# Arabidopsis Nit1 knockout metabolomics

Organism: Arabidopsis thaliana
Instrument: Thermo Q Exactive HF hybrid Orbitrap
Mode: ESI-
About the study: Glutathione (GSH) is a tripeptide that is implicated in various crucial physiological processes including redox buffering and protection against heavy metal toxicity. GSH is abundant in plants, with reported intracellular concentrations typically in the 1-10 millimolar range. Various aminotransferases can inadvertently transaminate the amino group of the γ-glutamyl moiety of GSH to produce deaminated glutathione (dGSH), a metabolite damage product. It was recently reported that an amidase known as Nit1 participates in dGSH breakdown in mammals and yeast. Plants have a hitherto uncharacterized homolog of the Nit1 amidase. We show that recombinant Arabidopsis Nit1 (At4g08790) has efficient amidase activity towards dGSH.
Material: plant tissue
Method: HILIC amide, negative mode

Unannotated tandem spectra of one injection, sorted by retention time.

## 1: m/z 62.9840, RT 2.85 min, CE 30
strong (>30%): 62.9841 62.9910

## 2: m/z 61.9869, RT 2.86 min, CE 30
strong (>30%): 61.9870

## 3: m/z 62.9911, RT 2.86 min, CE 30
strong (>30%): 62.9841
medium (5-30%): 62.9909

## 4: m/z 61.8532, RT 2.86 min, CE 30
strong (>30%): 61.9870

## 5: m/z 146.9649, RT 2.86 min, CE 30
strong (>30%): 61.9870

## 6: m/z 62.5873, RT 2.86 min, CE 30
strong (>30%): 61.9869
weak (<5%): 62.9839 62.9910

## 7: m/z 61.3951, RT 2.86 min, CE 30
strong (>30%): 61.8544 61.3959 61.8505
medium (5-30%): 61.5798 61.4184

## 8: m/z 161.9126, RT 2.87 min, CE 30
strong (>30%): 115.9195
medium (5-30%): 161.9128 61.9870

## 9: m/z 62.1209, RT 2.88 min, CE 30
strong (>30%): 61.9870

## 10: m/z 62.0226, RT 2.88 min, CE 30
strong (>30%): 61.9870

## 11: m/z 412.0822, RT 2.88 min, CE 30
strong (>30%): 61.9870
medium (5-30%): 187.0329

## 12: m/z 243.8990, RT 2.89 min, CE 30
strong (>30%): 61.9870 243.8994 197.9060

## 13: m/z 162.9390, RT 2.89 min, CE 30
strong (>30%): 61.9870
medium (5-30%): 116.9196

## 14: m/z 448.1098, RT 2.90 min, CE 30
strong (>30%): 61.9870

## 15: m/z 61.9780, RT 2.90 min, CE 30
strong (>30%): 61.9870

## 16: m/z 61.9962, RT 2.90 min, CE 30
strong (>30%): 61.9870

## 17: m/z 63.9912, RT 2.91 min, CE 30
strong (>30%): 63.9913

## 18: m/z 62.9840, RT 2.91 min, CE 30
strong (>30%): 62.9841 62.9910

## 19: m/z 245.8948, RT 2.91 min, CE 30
strong (>30%): 61.9870 245.8948 199.9013

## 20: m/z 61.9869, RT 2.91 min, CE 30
strong (>30%): 61.9870

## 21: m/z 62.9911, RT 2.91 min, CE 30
strong (>30%): 62.9841 62.9909

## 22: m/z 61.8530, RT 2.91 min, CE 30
strong (>30%): 61.9870

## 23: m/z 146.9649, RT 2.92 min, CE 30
strong (>30%): 61.9870

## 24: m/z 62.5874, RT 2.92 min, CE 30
strong (>30%): 61.9869
weak (<5%): 62.9839 62.9910

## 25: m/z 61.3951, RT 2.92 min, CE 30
strong (>30%): 61.3952 61.8530
medium (5-30%): 61.5794 61.4205

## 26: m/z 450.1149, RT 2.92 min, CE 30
strong (>30%): 61.9870
medium (5-30%): 63.9913

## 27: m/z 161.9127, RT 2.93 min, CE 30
strong (>30%): 115.9195
medium (5-30%): 161.9128 61.9870

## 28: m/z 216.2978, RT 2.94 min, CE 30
strong (>30%): 188.8943 61.9871 117.7511 200.1898 51.8661 59.7654 63.3117

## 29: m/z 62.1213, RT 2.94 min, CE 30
strong (>30%): 61.9870

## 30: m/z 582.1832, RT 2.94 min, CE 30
strong (>30%): 61.9870

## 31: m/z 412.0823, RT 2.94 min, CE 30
strong (>30%): 61.9870
medium (5-30%): 187.0330

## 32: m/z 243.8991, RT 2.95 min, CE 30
strong (>30%): 61.9870 197.9060 243.8994

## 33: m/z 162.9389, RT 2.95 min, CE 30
strong (>30%): 61.9870
medium (5-30%): 116.9197

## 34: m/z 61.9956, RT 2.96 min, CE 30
strong (>30%): 61.9870

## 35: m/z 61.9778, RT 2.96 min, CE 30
strong (>30%): 61.9870

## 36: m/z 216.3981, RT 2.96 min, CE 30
strong (>30%): 188.8942 85.0280 59.0127 124.8899 57.0694 56.9261 58.0437 57.9170 53.9580

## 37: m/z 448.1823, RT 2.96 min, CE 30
strong (>30%): 61.9870

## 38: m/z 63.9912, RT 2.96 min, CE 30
strong (>30%): 63.9912

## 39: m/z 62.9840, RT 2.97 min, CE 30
strong (>30%): 62.9841 62.9909

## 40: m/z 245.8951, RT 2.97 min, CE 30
strong (>30%): 61.9870 245.8949 199.9014

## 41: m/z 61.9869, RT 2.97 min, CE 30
strong (>30%): 61.9870

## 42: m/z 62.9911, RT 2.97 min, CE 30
strong (>30%): 62.9841 62.9908

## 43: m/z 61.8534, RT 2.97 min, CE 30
strong (>30%): 61.9870

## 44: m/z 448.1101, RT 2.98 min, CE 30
strong (>30%): 61.9870

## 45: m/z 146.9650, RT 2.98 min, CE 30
strong (>30%): 61.9870

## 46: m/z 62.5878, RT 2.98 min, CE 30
strong (>30%): 61.9869
weak (<5%): 62.9839 62.9910

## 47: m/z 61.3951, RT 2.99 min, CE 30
strong (>30%): 61.8522 61.3941
medium (5-30%): 61.5801 61.7235

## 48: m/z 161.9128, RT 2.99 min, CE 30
strong (>30%): 115.9195
medium (5-30%): 161.9127 61.9870

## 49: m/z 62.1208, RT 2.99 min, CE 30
strong (>30%): 61.9870

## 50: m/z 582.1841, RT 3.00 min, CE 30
strong (>30%): 61.9870

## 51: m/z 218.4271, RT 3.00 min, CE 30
strong (>30%): 54.9662 136.6435 55.0536 54.2164 139.2743 91.6037 141.3931

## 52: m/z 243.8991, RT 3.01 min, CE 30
strong (>30%): 61.9870 197.9060 243.8994

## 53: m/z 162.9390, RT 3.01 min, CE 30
strong (>30%): 61.9870
medium (5-30%): 116.9197

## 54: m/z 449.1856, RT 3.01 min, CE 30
strong (>30%): 61.9870

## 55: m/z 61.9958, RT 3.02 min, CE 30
strong (>30%): 61.9870

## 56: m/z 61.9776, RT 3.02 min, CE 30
strong (>30%): 61.9870

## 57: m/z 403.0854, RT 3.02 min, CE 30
strong (>30%): 61.9870

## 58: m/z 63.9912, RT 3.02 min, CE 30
strong (>30%): 63.9912

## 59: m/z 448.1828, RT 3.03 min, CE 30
strong (>30%): 61.9870

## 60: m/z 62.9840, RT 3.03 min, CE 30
strong (>30%): 62.9841 62.9911
